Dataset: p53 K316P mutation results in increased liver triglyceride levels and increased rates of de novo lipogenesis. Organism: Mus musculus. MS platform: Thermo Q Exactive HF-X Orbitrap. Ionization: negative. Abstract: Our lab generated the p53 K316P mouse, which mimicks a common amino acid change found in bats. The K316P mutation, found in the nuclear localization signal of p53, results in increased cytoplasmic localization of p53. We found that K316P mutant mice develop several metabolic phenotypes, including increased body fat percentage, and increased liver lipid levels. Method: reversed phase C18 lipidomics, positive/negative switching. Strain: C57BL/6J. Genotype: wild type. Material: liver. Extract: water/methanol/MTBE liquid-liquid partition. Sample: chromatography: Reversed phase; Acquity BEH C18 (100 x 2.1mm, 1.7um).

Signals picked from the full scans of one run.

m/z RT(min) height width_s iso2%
271.2282 16.05 7.4e4 21 -
855.5975 16.07 2.0e5 94 -
481.0103 16.07 1.1e5 15 -
886.5537 16.10 1.4e5 42 -
1325.1176 16.10 1.2e5 7 -
832.6047 16.10 1.0e5 11 -
370.9943 16.10 1.0e5 21 -
356.9981 16.10 8.9e4 6 -
898.6072 16.12 2.7e5 17 -
236.9955 16.12 1.4e5 23 -
368.9978 16.12 1.2e5 28 -
871.9241 16.12 1.1e5 8 -
321.2108 16.14 4.0e5 188 -
304.9837 16.14 1.6e5 95 -
828.5753 16.14 1.5e5 111 -
699.4982 16.14 1.2e5 21 -
308.9974 16.14 1.1e5 12 -
1216.8307 16.16 1.3e5 14 -
499.0204 16.16 1.2e5 17 -
1075.0756 16.16 1.2e5 8 -
278.9867 16.16 1.1e5 42 -
851.5648 16.19 1.8e5 71 -
347.0122 16.19 1.6e5 25 -
680.0355 16.19 1.3e5 29 -
1769.1843 16.19 1.1e5 15 -
375.0065 16.19 1.1e5 12 -
569.0233 16.19 1.1e5 11 -
298.0722 16.21 1.4e5 10 -
297.2436 16.21 1.3e5 35 -
1824.2413 16.21 1.3e5 48 -
246.9999 16.21 1.1e5 32 -
731.7661 16.23 3.1e5 63 -
673.4824 16.23 1.8e5 118 -
1788.6110 16.23 1.7e5 14 -
428.9976 16.23 1.1e5 13 -
859.6918 16.23 1.1e5 14 -
863.5209 16.26 3.8e5 7 -
928.9937 16.26 1.3e5 11 -
376.9853 16.26 1.2e5 45 -
435.0072 16.26 1.2e5 8 -
280.9841 16.26 9.9e4 13 -
1778.1996 16.28 1.3e5 24 -
454.0363 16.28 1.1e5 13 -
373.0690 16.28 7.7e4 11 -
791.5443 16.31 2.1e5 66 -
913.9710 16.31 1.7e5 17 -
680.9848 16.31 1.5e5 25 -
411.0068 16.31 1.4e5 17 -
970.0329 16.31 1.3e5 14 -
451.0012 16.31 1.3e5 11 -
601.0300 16.31 1.2e5 16 -
508.9854 16.31 1.2e5 15 -
363.0064 16.31 9.9e4 20 -
327.0058 16.31 9.4e4 15 -
1799.1127 16.33 1.1e6 6 38
218.7227 16.33 2.9e5 14 -
423.0080 16.33 1.4e5 21 -
537.0175 16.33 1.1e5 14 -
648.0482 16.33 1.0e5 14 -
255.2331 16.33 1.0e5 21 -
389.0045 16.33 9.0e4 10 -
218.9885 16.33 8.6e4 7 -
451.0187 16.35 1.1e5 11 -
342.9997 16.35 9.2e4 9 -
297.1532 16.38 3.6e5 191 -
845.0736 16.38 1.8e5 22 -
358.9949 16.38 1.5e5 38 -
469.2846 16.38 1.4e5 94 -
458.9887 16.38 1.3e5 55 -
464.9978 16.38 1.3e5 28 -
382.9950 16.38 1.3e5 25 -
368.9973 16.38 1.2e5 10 -
1779.2068 16.38 1.1e5 10 -
744.5537 16.38 1.1e5 14 -
444.9917 16.38 9.5e4 10 -
455.0139 16.40 1.4e5 18 -
831.6605 16.40 1.3e5 37 -
380.9972 16.40 1.3e5 21 -
445.0103 16.40 1.3e5 33 -
541.0860 16.42 1.4e6 410 -
581.5274 16.42 1.9e5 83 -
746.7855 16.42 1.6e5 70 -
279.1637 16.42 1.2e5 38 -
783.9999 16.42 1.0e5 16 -
431.0129 16.42 9.8e4 11 -
1784.6003 16.45 8.2e5 35 99
957.0217 16.45 1.7e5 31 -
298.0719 16.45 1.5e5 10 -
356.9978 16.45 1.5e5 27 -
555.0080 16.45 1.2e5 44 -
459.0071 16.45 9.1e4 20 -
374.9885 16.45 8.6e4 10 -
1325.1154 16.47 1.6e5 47 -
250.9947 16.47 1.5e5 25 -
399.0069 16.47 1.2e5 16 -
1291.1547 16.50 7.8e5 6 -
1290.1527 16.50 5.3e5 7 -
373.0104 16.50 1.4e5 73 -
1216.8290 16.50 1.3e5 16 -
461.0040 16.50 1.2e5 59 -
633.0378 16.50 9.6e4 13 -
283.0007 16.52 1.1e5 44 -
318.9995 16.52 7.7e4 7 -
745.7819 16.54 3.3e5 52 -
312.1724 16.54 2.5e5 158 -
333.1359 16.54 1.9e5 68 -
314.9874 16.54 1.3e5 30 -
487.0201 16.54 1.3e5 41 -
1228.8315 16.54 1.1e5 30 -
322.2141 16.54 9.8e4 11 -
447.0076 16.57 1.6e5 15 -
1697.2233 16.57 1.6e5 27 -
395.0133 16.57 9.8e4 25 -
855.5973 16.59 1.9e5 61 -
843.0652 16.59 1.4e5 17 -
1324.1120 16.59 1.3e5 13 -
307.0001 16.59 9.6e4 31 -
302.2204 16.61 2.7e5 10 -
336.9903 16.61 1.2e5 13 -
295.1753 16.61 1.1e5 31 -
1721.5680 16.64 2.3e5 17 -
228.9458 16.64 7.1e4 10 -
811.5336 16.66 2.3e5 77 -
379.0004 16.66 1.3e5 17 -
964.1362 16.68 2.7e5 39 -
1819.1968 16.68 1.5e5 23 -
310.9936 16.68 1.3e5 16 -
435.0073 16.68 1.3e5 21 -
680.6203 16.68 1.1e5 11 -
398.9884 16.68 1.0e5 23 -
1851.6479 16.71 2.1e5 14 -
380.9970 16.71 1.7e5 42 -
398.2306 16.71 1.4e5 31 -
324.9910 16.71 1.3e5 15 -
347.0126 16.71 1.2e5 11 -
1013.0850 16.71 1.1e5 8 -
302.9881 16.71 9.0e4 8 -
260.9967 16.71 7.2e4 15 -
851.5661 16.73 1.6e5 23 -
401.0039 16.73 1.2e5 84 -
248.9958 16.73 1.1e5 27 -
392.9976 16.73 1.1e5 23 -
411.0062 16.73 1.0e5 17 -
396.9913 16.73 9.8e4 10 -
759.7974 16.75 3.4e5 51 -
889.6027 16.75 2.4e5 17 -
515.0334 16.75 1.4e5 37 -
354.9999 16.75 1.3e5 16 -
529.0113 16.75 1.3e5 16 -
249.9782 16.75 1.2e5 27 -
449.0231 16.75 7.8e4 14 -
363.0065 16.78 1.4e5 30 -
1768.1821 16.78 1.4e5 21 -
816.8647 16.78 1.3e5 14 -
466.9945 16.78 7.9e4 12 -
1476.9978 16.80 1.5e5 40 -
236.9957 16.80 9.1e4 17 -
801.8445 16.83 3.3e5 52 -
1393.1794 16.83 1.7e5 27 -
433.0102 16.83 1.2e5 24 -
1265.9821 16.83 1.2e5 24 -
387.1207 16.83 1.2e5 16 -
404.9974 16.83 8.5e4 12 -
773.8137 16.85 2.7e5 79 -
340.2036 16.85 2.2e5 49 -
857.9080 16.85 2.0e5 17 -
830.8810 16.85 1.9e5 48 -
927.9875 16.85 1.6e5 54 -
770.5719 16.85 1.6e5 30 -
318.9821 16.85 1.6e5 44 -
1818.1913 16.85 1.6e5 52 -
305.0028 16.85 1.1e5 12 -
1787.6198 16.88 9.3e5 37 45
885.9401 16.88 1.8e5 23 -
465.3048 16.88 1.6e5 32 -
942.0011 16.88 1.5e5 29 -
455.0135 16.88 1.5e5 7 -
314.9874 16.88 1.5e5 23 -
1185.8335 16.88 1.4e5 43 -
680.0377 16.90 1.3e5 27 -
413.0040 16.90 1.2e5 53 -
458.9897 16.90 1.1e5 10 -
347.0128 16.90 1.0e5 14 -
337.2059 16.92 3.5e5 177 -
1453.0004 16.92 2.0e5 24 -
451.0013 16.92 1.6e5 36 -
515.0335 16.92 1.5e5 16 -
680.9846 16.92 1.3e5 11 -
971.0372 16.95 1.9e5 43 -
452.0369 16.95 1.5e5 48 -
487.0199 16.95 1.1e5 10 -
292.9838 16.95 1.1e5 11 -
1358.2159 16.97 8.7e5 7 54
326.1879 16.97 3.0e5 81 -
1348.1854 16.97 2.4e5 7 -
391.0009 16.97 1.5e5 25 -
264.9908 16.97 1.3e5 32 -
278.9870 16.97 1.3e5 16 -
454.0363 16.97 1.3e5 11 -
346.9943 16.97 1.2e5 19 -
